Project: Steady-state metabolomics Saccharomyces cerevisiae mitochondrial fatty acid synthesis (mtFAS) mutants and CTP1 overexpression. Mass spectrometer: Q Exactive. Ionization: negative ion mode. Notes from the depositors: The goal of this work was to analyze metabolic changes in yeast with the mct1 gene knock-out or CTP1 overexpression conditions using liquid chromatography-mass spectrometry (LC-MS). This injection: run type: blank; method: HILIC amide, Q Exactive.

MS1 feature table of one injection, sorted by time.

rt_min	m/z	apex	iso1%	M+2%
15.38	232.925	1.1e6	-	-
15.38	242.873	2.8e6	-	-
15.39	239.872	2.7e6	-	-
15.40	100.968	1.8e6	-	-
15.40	114.950	1.6e6	-	-
15.43	154.948	1.7e6	-	-
15.43	88.988	1.6e6	-	-
15.44	159.940	2.3e6	12	-
15.44	114.934	1.5e6	-	-
15.44	117.929	3.1e6	-	-
15.44	178.072	1.7e6	8	-
15.46	172.958	1.2e6	-	-
15.46	100.926	7.4e5	-	-
15.46	116.931	9.5e5	-	-
15.48	96.960	2.6e6	-	-
15.48	204.904	1.5e6	-	-
15.48	198.905	9.7e5	-	-
15.48	206.906	6.7e5	-	-
15.49	200.904	6.0e5	-	-
15.49	201.905	1.1e6	-	-
15.49	156.945	6.9e5	-	-
15.50	202.903	1.1e6	-	-
15.50	203.905	6.8e5	-	-
15.61	989.172	6.7e5	-	-
15.63	1004.993	6.5e5	-	-
15.64	980.559	6.1e5	-	-
15.64	969.217	8.9e5	-	-
15.69	997.433	7.0e5	-	-
15.69	984.458	6.4e5	-	-
15.71	966.754	6.8e5	-	-
15.71	987.455	6.2e5	-	-
15.71	987.099	5.9e5	-	-
15.71	1000.524	6.7e5	-	-
15.73	1046.040	6.7e5	-	-
15.73	1002.183	6.5e5	-	-
15.73	1019.402	5.8e5	-	-
15.74	156.895	8.1e5	-	-
15.82	961.429	8.0e5	-	-
15.83	200.904	5.9e5	-	-
15.83	202.903	1.1e6	-	-
15.83	156.945	6.8e5	-	-
15.84	117.929	2.1e6	-	-
15.84	203.904	6.5e5	-	-
15.84	204.904	1.7e6	-	-
15.84	242.873	1.5e6	-	-
15.84	206.906	6.2e5	-	-
15.86	201.904	1.1e6	-	-
15.86	96.960	1.1e6	-	-
15.90	176.949	2.8e6	-	-
15.90	114.950	1.7e6	-	-
15.90	100.926	1.3e6	-	-
15.90	132.924	1.2e6	-	-
15.90	156.943	9.2e5	-	-
15.90	122.970	9.2e5	-	-
15.90	88.988	8.8e5	-	-
15.90	117.929	2.6e6	-	-
15.90	160.893	2.5e6	-	-
15.90	156.895	2.3e6	-	-
15.90	159.939	2.3e6	9	-
15.90	239.871	2.1e6	-	-
15.90	172.958	1.5e6	-	-
15.90	115.921	1.4e6	-	-
15.90	178.072	1.4e6	-	-
15.90	164.896	1.4e6	-	-
15.90	161.894	1.4e6	-	-
15.90	232.925	8.6e5	-	-
15.91	234.872	3.4e6	-	-
15.91	236.870	2.0e6	-	-
15.91	242.873	1.9e6	-	-
15.91	154.948	1.5e6	-	-
15.91	114.934	1.2e6	-	-
15.95	72.993	7.2e5	-	-
15.97	75.009	1.6e6	-	-
15.97	98.025	8.0e5	-	-
15.97	72.993	6.2e5	-	-
16.00	158.893	1.3e6	-	-
16.02	75.009	1.2e6	-	-
16.04	234.920	2.4e6	-	-
16.04	159.894	2.4e6	-	-
16.04	176.949	2.1e6	-	-
16.04	174.953	2.0e6	-	-
16.04	236.916	1.6e6	-	-
16.04	196.901	1.4e6	-	-
16.05	75.009	1.1e6	-	-
16.11	75.009	7.5e5	-	-
16.12	202.988	6.4e5	-	-
16.17	195.906	9.8e5	-	-
16.17	312.856	8.6e5	-	-
16.17	188.972	1.1e6	-	-
16.17	309.856	6.1e5	-	-
16.19	75.009	1.7e6	-	-
16.19	90.010	1.6e6	5	-
16.19	98.025	8.9e5	-	-
16.19	276.874	8.1e5	-	-
16.19	72.993	6.9e5	-	-
16.19	198.897	6.4e5	-	-
16.19	136.892	2.0e6	-	-
16.19	236.953	7.8e5	-	-
16.19	135.895	7.7e5	-	-
16.19	310.855	6.9e5	-	-
16.19	340.796	6.1e5	-	-
16.20	174.956	6.5e5	-	-
16.20	75.009	1.9e6	-	-
16.22	106.041	9.1e5	-	-
16.22	98.025	8.1e5	-	-
16.24	75.009	1.4e6	-	-
16.25	174.956	6.9e5	-	-
16.25	234.872	2.1e6	-	-
16.25	158.939	1.6e6	-	-
16.25	236.870	1.3e6	-	-
16.25	117.929	1.3e6	-	-
16.25	236.916	1.2e6	-	-
16.25	176.949	8.3e5	-	-
16.26	95.917	9.0e5	-	-
16.29	75.009	1.9e6	-	-
16.31	90.010	1.6e6	-	-
16.31	234.920	1.1e6	-	-
16.31	196.901	9.7e5	-	-
16.31	98.025	9.0e5	-	-
16.31	72.993	6.9e5	-	-
16.34	174.957	7.0e5	-	-
16.36	95.917	1.0e6	-	-
16.39	75.009	1.4e6	-	-
16.41	98.025	9.5e5	-	-
16.43	75.009	1.7e6	-	-
16.43	72.993	6.6e5	-	-
16.43	88.988	6.1e5	-	-
16.47	136.892	2.2e6	-	-
16.47	195.906	1.4e6	-	-
16.47	236.953	1.4e6	-	-
16.47	135.895	8.4e5	-	-
16.47	272.883	8.1e5	-	-
16.47	276.874	7.7e5	-	-
16.47	340.796	6.7e5	-	-
16.52	75.009	1.5e6	-	-
16.54	237.871	1.9e6	-	-
16.54	242.873	1.1e6	-	-
16.55	240.871	2.9e6	-	-
16.55	234.872	1.8e6	-	-
16.55	195.906	1.1e6	-	-
16.55	239.871	1.1e6	-	-
16.55	236.870	1.1e6	-	-
16.55	312.856	8.3e5	-	-
16.55	340.796	7.9e5	19	41
16.55	158.939	6.5e5	-	-
16.55	310.855	6.3e5	-	-
16.55	309.856	6.3e5	-	-
16.55	236.953	1.3e6	-	-
16.55	135.895	9.6e5	13	32
16.55	276.874	9.0e5	-	-
16.55	196.901	8.4e5	-	-
16.56	75.009	1.7e6	-	-
16.56	72.993	7.2e5	-	-
16.60	98.025	9.7e5	4	-
16.60	83.025	6.0e5	-	-
16.62	75.009	1.7e6	-	-
16.62	95.917	1.1e6	-	-
16.62	72.993	5.9e5	-	-
16.69	75.009	1.4e6	-	-
16.69	98.025	9.7e5	4	-
16.69	83.025	7.5e5	-	-
16.69	72.993	6.0e5	-	-
16.76	136.892	3.3e6	-	-
16.76	90.010	2.1e6	-	-
16.76	236.953	2.0e6	-	-
16.76	195.906	1.7e6	8	10
16.76	117.929	1.3e6	-	-
16.76	196.901	1.2e6	-	-
16.76	135.895	1.1e6	17	34
16.76	272.883	1.1e6	-	-
16.76	276.874	8.8e5	-	-
16.78	95.917	1.3e6	-	-
16.80	75.009	1.5e6	-	-
16.80	72.993	6.5e5	-	-
16.82	136.892	2.9e6	-	-
16.82	236.953	2.2e6	-	-
16.82	90.010	1.8e6	-	-
16.82	196.902	1.2e6	-	-
16.82	135.895	1.0e6	-	-
16.82	276.874	8.6e5	-	-
16.82	195.906	1.6e6	-	-
16.82	272.883	1.1e6	-	-
16.82	340.796	6.6e5	-	-
16.82	192.911	5.8e5	-	-
16.85	95.917	1.7e6	-	-
16.87	136.892	2.3e6	-	-
16.87	236.953	1.6e6	-	-
16.87	195.906	1.3e6	-	-
16.87	272.883	9.3e5	-	-
16.87	196.901	9.2e5	-	-
16.87	135.895	8.3e5	-	-
16.87	276.874	5.9e5	-	-
16.93	75.009	1.6e6	-	-
16.93	98.025	1.2e6	-	-
16.93	100.004	6.8e5	-	-
16.96	72.993	6.3e5	-	-
17.06	106.041	1.3e6	-	-
17.08	83.025	1.0e6	-	-
17.08	109.041	9.5e5	7	-
17.14	136.892	2.3e6	-	-
